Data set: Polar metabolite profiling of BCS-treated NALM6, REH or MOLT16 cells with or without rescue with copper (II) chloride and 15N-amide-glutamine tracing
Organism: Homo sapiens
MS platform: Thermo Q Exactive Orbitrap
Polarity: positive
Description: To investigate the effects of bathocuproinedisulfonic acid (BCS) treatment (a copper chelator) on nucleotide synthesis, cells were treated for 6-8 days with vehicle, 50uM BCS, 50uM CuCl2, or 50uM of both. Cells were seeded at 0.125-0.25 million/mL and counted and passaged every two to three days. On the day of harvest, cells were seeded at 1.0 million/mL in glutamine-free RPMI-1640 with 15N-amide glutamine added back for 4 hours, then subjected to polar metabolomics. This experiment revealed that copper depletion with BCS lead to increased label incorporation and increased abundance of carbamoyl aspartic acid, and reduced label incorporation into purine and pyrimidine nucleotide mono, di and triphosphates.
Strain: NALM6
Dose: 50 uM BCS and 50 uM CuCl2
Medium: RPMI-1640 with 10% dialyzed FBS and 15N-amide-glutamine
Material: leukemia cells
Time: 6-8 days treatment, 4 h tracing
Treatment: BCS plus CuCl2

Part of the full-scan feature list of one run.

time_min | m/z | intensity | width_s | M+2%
1.65 | 884.538 | 1.2e5 | 8 | -
1.65 | 890.574 | 9.2e4 | 7 | -
1.68 | 838.551 | 7.8e5 | 15 | -
1.68 | 339.287 | 4.3e5 | 10 | -
1.68 | 840.566 | 4.2e5 | 15 | -
1.68 | 885.543 | 2.0e5 | 18 | -
1.68 | 605.550 | 1.8e5 | 18 | -
1.68 | 810.524 | 1.1e5 | 6 | -
1.68 | 863.557 | 1.1e5 | 6 | -
1.70 | 762.523 | 7.0e5 | 18 | -
1.70 | 788.539 | 6.9e5 | 13 | -
1.70 | 902.571 | 6.4e5 | 13 | -
1.70 | 836.537 | 6.1e5 | 15 | -
1.70 | 812.542 | 5.6e5 | 15 | -
1.70 | 887.559 | 5.2e5 | 13 | -
1.70 | 880.584 | 4.3e5 | 13 | -
1.70 | 577.517 | 3.5e5 | 12 | -
1.70 | 901.341 | 2.3e5 | 12 | -
1.70 | 603.534 | 2.1e5 | 15 | -
1.70 | 90.065 | 2.0e5 | 9 | -
1.70 | 865.572 | 1.1e5 | 7 | -
1.70 | 575.502 | 1.0e5 | 7 | -
1.70 | 100.509 | 1.0e5 | 9 | -
1.73 | 902.390 | 7.8e5 | 12 | -
1.73 | 918.369 | 4.5e5 | 12 | -
1.73 | 885.362 | 3.4e5 | 10 | -
1.73 | 84.507 | 3.0e5 | 6 | -
1.73 | 654.330 | 2.7e5 | 10 | -
1.73 | 691.309 | 2.1e5 | 6 | -
1.73 | 625.515 | 2.0e5 | 15 | -
1.73 | 876.553 | 1.9e5 | 19 | -
1.73 | 662.569 | 1.5e5 | 12 | -
1.73 | 852.550 | 1.3e5 | 16 | -
1.73 | 660.554 | 1.3e5 | 6 | -
1.75 | 882.597 | 3.4e5 | 13 | -
1.75 | 749.523 | 3.3e5 | 29 | -
1.75 | 87.063 | 2.3e5 | 6 | -
1.75 | 869.367 | 2.1e5 | 9 | -
1.75 | 90.177 | 1.8e5 | 12 | -
1.75 | 84.396 | 1.8e5 | 7 | -
1.75 | 610.536 | 1.4e5 | 15 | -
1.75 | 313.273 | 1.1e5 | 9 | -
1.78 | 663.452 | 3.9e5 | 18 | -
1.78 | 674.281 | 3.2e5 | 12 | -
1.78 | 629.546 | 2.4e5 | 18 | -
1.78 | 878.565 | 2.2e5 | 15 | -
1.78 | 638.569 | 2.0e5 | 35 | -
1.78 | 81.618 | 1.8e5 | 6 | -
1.78 | 84.731 | 1.5e5 | 6 | -
1.78 | 131.082 | 1.4e5 | 31 | -
1.78 | 676.296 | 1.3e5 | 9 | -
1.78 | 644.559 | 1.1e5 | 7 | -
1.78 | 502.244 | 9.2e4 | 15 | -
1.80 | 796.579 | 8.2e5 | 15 | -
1.80 | 399.249 | 8.1e5 | 28 | -
1.80 | 740.520 | 7.6e5 | 20 | -
1.80 | 84.285 | 7.3e5 | 16 | -
1.80 | 86.951 | 6.7e5 | 16 | -
1.80 | 89.842 | 6.5e5 | 15 | -
1.80 | 820.617 | 6.3e5 | 15 | -
1.80 | 90.066 | 6.2e5 | 15 | -
1.80 | 704.519 | 6.0e5 | 13 | -
1.80 | 256.850 | 6.0e5 | 13 | -
1.80 | 87.511 | 5.9e5 | 16 | -
1.80 | 338.340 | 5.5e5 | 22 | -
1.80 | 754.530 | 5.0e5 | 18 | -
1.80 | 798.594 | 4.8e5 | 15 | -
1.80 | 352.319 | 4.4e5 | 22 | -
1.80 | 774.629 | 4.4e5 | 29 | -
1.80 | 87.175 | 4.2e5 | 16 | -
1.80 | 81.505 | 4.2e5 | 23 | -
1.80 | 336.325 | 4.2e5 | 23 | -
1.80 | 862.621 | 4.1e5 | 28 | -
1.80 | 538.520 | 4.0e5 | 15 | -
1.80 | 720.548 | 4.0e5 | 29 | -
1.80 | 680.474 | 3.9e5 | 13 | -
1.80 | 800.610 | 3.9e5 | 23 | -
1.80 | 804.549 | 3.7e5 | 15 | -
1.80 | 778.568 | 3.6e5 | 16 | -
1.80 | 89.953 | 3.2e5 | 9 | -
1.80 | 780.583 | 3.2e5 | 20 | -
1.80 | 87.623 | 2.9e5 | 28 | -
1.80 | 90.177 | 2.9e5 | 20 | -
1.80 | 776.550 | 2.9e5 | 32 | -
1.80 | 716.519 | 2.8e5 | 23 | -
1.80 | 87.398 | 2.7e5 | 29 | -
1.80 | 446.991 | 2.5e5 | 25 | -
1.80 | 81.393 | 2.5e5 | 26 | -
1.80 | 184.070 | 2.5e5 | 23 | -
1.80 | 620.433 | 2.1e5 | 15 | -
1.80 | 85.398 | 2.1e5 | 18 | -
1.80 | 164.093 | 2.1e5 | 98 | -
1.80 | 85.394 | 2.0e5 | 10 | -
1.80 | 87.287 | 2.0e5 | 15 | -
1.80 | 86.950 | 2.0e5 | 15 | -
1.80 | 722.507 | 1.9e5 | 18 | -
1.80 | 870.990 | 1.9e5 | 10 | -
1.80 | 84.283 | 1.9e5 | 28 | -
1.80 | 87.510 | 1.9e5 | 18 | -
1.80 | 526.362 | 1.9e5 | 9 | -
